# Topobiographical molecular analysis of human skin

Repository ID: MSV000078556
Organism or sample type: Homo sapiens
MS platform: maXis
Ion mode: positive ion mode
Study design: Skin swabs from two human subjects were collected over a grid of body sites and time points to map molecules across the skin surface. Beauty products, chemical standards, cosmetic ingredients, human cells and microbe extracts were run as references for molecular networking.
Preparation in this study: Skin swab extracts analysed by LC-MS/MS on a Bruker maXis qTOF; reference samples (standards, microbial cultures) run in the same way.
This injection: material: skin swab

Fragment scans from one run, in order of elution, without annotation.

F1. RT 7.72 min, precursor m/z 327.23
Product m/z|Abundance (%)
327.23|100
266.26|19
265.25|9
257.74|8
112.13|8
249.25|8
285.28|8
149.13|7
143.11|7
163.15|7
154.13|6
164.16|6
168.15|6
177.16|6
98.10|6
136.12|6
138.14|6
139.11|6
141.17|6
192.19|6
206.20|6
207.22|6
224.24|6
123.12|6
125.09|6
223.21|6
286.28|6
105.07|6
107.09|6
128.12|6
137.13|6
171.14|6
325.33|6
196.18|5
247.24|5
267.26|5

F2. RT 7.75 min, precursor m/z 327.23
Product m/z|Abundance (%)
327.23|100
266.26|18
248.25|10
285.28|9
265.25|9
168.14|8
165.17|7
133.00|5
195.18|5
80.85|5
139.11|5
185.10|5
275.91|5
111.11|4
147.05|4
182.17|4
267.25|4
125.14|4
143.11|4
150.14|4
154.16|4
171.14|4
181.16|4
213.18|4
284.26|4
247.24|4
205.20|3
286.28|3
210.19|3

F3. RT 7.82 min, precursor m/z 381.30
Product m/z|Abundance (%)
381.29|100
339.18|45
357.19|18
341.17|15
169.02|14
189.00|13
187.01|12
142.99|10
227.05|9
225.05|9
359.19|9
257.08|9
337.17|9
199.03|8
211.08|8
205.02|8
213.05|8
154.00|8
236.05|8
311.21|8
184.97|7
191.01|7
197.09|7
203.02|7
237.12|7
283.12|7
297.15|7
329.19|7
142.96|7
179.09|7
229.06|7
269.10|7
311.12|7
340.19|7
142.00|7
195.07|7

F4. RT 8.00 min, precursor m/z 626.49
Product m/z|Abundance (%)
626.48|100
205.11|11
369.36|10
530.73|10
291.20|9
342.94|9
537.44|9
371.23|8
293.15|8
396.08|8
161.07|7
338.19|7
344.16|7
371.11|7
545.14|7
626.31|7
117.09|7
160.97|7
372.24|7
581.45|6
582.47|6
299.30|5

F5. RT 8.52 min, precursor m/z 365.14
Product m/z|Abundance (%)
365.14|100
98.98|18
151.13|7
252.88|7
317.88|7
158.96|6
363.23|6
190.92|6
336.90|6
226.95|4

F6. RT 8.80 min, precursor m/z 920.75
Product m/z|Abundance (%)
227.20|100
790.00|69
565.96|47
677.97|45
920.74|41
321.93|34
543.96|31
791.00|28
433.95|27
228.20|26
675.97|21
453.94|20
199.17|20
247.93|19
248.92|19
256.96|19
341.94|18
523.97|18
319.93|17
359.94|15
441.73|13
563.99|13
153.01|12
260.95|12
458.95|12
917.65|12
920.60|12
254.97|11
346.78|11
693.99|11
897.73|11
185.99|11
236.97|11
250.92|11
891.06|11
167.94|10

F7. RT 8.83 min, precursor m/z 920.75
Product m/z|Abundance (%)
227.20|100
789.99|71
920.74|57
453.96|34
677.97|30
250.92|18
175.99|17
321.92|17
431.95|17
341.94|16
545.95|16
229.92|15
920.63|15
543.95|15
199.17|14
283.27|14
565.96|14
342.91|14
657.96|14
918.15|14
247.93|13
339.94|13
675.99|13
237.95|12
311.28|12
807.99|12
678.98|12
230.49|11
136.04|11
309.28|11
127.99|10
713.80|10
203.96|10
297.93|10
451.94|10
166.02|9

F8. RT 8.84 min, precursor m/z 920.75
Product m/z|Abundance (%)
227.20|100
920.74|81
789.99|68
677.97|50
565.96|49
321.93|39
433.95|31
791.00|31
657.98|30
453.95|28
563.97|26
341.93|26
566.96|23
245.94|22
319.93|19
247.94|18
339.94|17
545.97|16
269.25|14
388.87|14
798.18|14
271.93|13
543.96|13
678.98|13
304.92|13
432.92|13
472.95|13
725.53|13
708.01|12
809.02|12
214.48|12
429.95|12
676.01|12
900.84|12
172.97|11
228.20|11

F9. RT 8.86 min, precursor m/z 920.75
Product m/z|Abundance (%)
227.20|100
920.74|54
321.93|39
677.98|29
789.99|24
250.92|18
454.94|16
283.26|15
543.97|14
199.18|13
247.93|13
657.97|12
228.21|12
565.96|11
725.52|11
309.28|11
341.93|11
628.00|10
319.93|10
342.92|9
920.88|9
627.96|9
175.99|9
229.92|9
241.22|9
403.95|9
910.64|9
339.95|8
258.96|8
357.96|8
405.95|8
554.01|8
566.94|8
791.97|8
243.93|7
452.92|7

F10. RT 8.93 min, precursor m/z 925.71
Product m/z|Abundance (%)
925.70|100
922.01|69
923.01|31
227.20|23
922.75|21
789.99|18
923.75|13
924.02|9
921.74|8
228.21|7
453.95|6
677.98|6
657.97|5
229.92|5
675.98|5
545.95|5
758.65|5
124.04|4
299.93|4
319.94|4
108.03|4
256.23|4
403.95|4
864.91|4
248.93|4
565.96|4
811.53|4
256.97|4
411.80|4
566.97|4
757.61|4
793.53|4
95.01|3
234.96|3
281.26|3
259.94|3

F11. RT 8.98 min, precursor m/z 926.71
Product m/z|Abundance (%)
926.70|100
923.02|14
227.20|11
228.20|9
677.98|8
922.75|7
725.51|6
922.01|6
924.03|6
696.75|5
407.84|5
339.30|5
717.99|5
923.57|5
95.09|5
923.66|5
200.17|4
312.31|4
542.79|4
321.93|4
481.31|4
849.58|4
923.74|4
133.09|4
402.76|4
754.53|4
256.23|4
698.51|4
925.12|3
927.05|3
525.95|3
459.37|3
753.52|3
757.63|3
790.99|3
925.02|3

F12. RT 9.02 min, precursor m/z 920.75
Product m/z|Abundance (%)
227.20|100
920.74|56
228.20|19
255.23|17
321.93|11
677.98|10
199.17|9
565.96|9
171.14|8
789.99|7
545.95|7
431.94|7
657.97|6
229.21|6
434.96|5
256.24|5
341.93|5
342.92|5
101.83|5
903.73|4
918.76|4
451.96|4
453.95|4
433.94|4
566.97|4
271.23|4
175.99|3
217.08|3
229.93|3
331.97|3
563.97|3
725.53|3
162.75|3
320.93|3
391.96|3
422.36|3

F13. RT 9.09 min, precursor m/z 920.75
Product m/z|Abundance (%)
227.20|100
920.74|55
789.99|20
321.93|17
677.98|17
255.23|13
565.96|12
228.20|12
199.17|8
678.97|8
247.93|6
324.94|6
171.14|6
256.24|6
319.93|5
256.96|5
283.26|5
124.00|4
145.10|4
258.98|4
266.93|4
309.25|4
328.96|4
755.96|4
115.08|4
185.95|4
186.03|4
227.41|4
566.99|4
770.00|4
229.93|4
342.92|4
359.95|4
411.93|4
657.96|4
218.97|3

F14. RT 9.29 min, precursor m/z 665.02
Product m/z|Abundance (%)
665.01|100
656.00|25
662.00|20
117.09|11
309.28|10
283.26|9
662.11|9
173.15|9
658.48|9
243.18|9
308.24|9
115.11|8
235.01|8
239.15|8
298.73|8
656.04|8
662.93|8
175.13|8
227.20|8
662.49|7
228.20|7
233.18|6
663.51|6
656.50|5

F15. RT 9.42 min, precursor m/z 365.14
Product m/z|Abundance (%)
365.14|100
252.87|11
158.97|8
151.10|7
347.31|7
107.97|7
295.11|7
323.25|7
197.97|6
226.95|6

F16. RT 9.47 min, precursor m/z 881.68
Product m/z|Abundance (%)
881.67|100
878.72|19
227.20|17
877.72|13
228.20|10
681.49|9
205.11|8
272.20|8
626.51|8
273.13|8
329.19|8
245.08|7
230.22|7
578.49|6
185.88|6
249.11|6
799.72|6
709.50|5

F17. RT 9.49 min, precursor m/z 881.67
Product m/z|Abundance (%)
881.67|100
681.50|9
227.20|9
877.71|7
878.72|6
228.20|6
385.80|5
425.26|5
230.22|5
131.08|5
880.17|4
199.17|4
223.03|4
284.82|4
433.29|4
255.23|4
839.50|4
184.89|4
879.73|4
878.07|3
796.65|3
799.69|3

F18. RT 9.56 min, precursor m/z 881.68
Product m/z|Abundance (%)
881.67|100
877.71|20
228.20|12
681.49|8
227.20|8
878.72|5
709.53|4
224.68|4
683.50|4
253.22|4
259.10|3
718.18|3
878.58|3
243.11|3
417.31|3
879.70|3
109.10|3
131.09|3
217.10|3
732.57|3
187.15|3
546.64|3
570.86|3
583.38|3
779.67|3
309.28|2
653.46|2
797.66|2

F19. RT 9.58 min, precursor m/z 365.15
Product m/z|Abundance (%)
365.13|100
151.10|5
225.02|5
320.29|5
129.99|4
342.83|4
121.07|4
214.96|4
258.03|4
278.07|4
305.17|4

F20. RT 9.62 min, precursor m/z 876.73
Product m/z|Abundance (%)
227.20|100
876.71|77
199.17|35
171.14|17
255.23|16
228.20|12
229.21|11
256.23|8
283.26|8
200.17|8
309.29|6
251.20|6
645.76|6
209.19|5
228.40|5
873.12|5
415.35|5
714.72|5
800.56|5
113.98|5
527.41|5
737.53|5
859.70|5
291.21|4
371.28|4
543.40|4
653.48|4
109.10|4
877.08|4
876.58|4

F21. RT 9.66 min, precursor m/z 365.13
Product m/z|Abundance (%)
365.14|100
179.09|10
281.15|7
226.95|7
233.08|7
272.31|7
347.32|6
243.10|6
305.17|6
129.99|5

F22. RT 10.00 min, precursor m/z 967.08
Product m/z|Abundance (%)
922.01|100
923.01|32
677.98|30
789.99|28
545.95|14
657.98|11
565.96|10
344.26|9
700.23|9
813.46|8
211.20|8
834.68|8
264.86|7
305.90|7
454.92|7
292.80|7
155.00|7
891.37|7
265.88|7
392.94|7
537.96|7
738.43|7
779.11|7
651.62|6
798.66|6
339.94|6
429.96|6
509.71|6
606.96|6
675.98|6
833.02|6
678.98|6
791.00|6
321.93|5
323.91|5
453.94|5
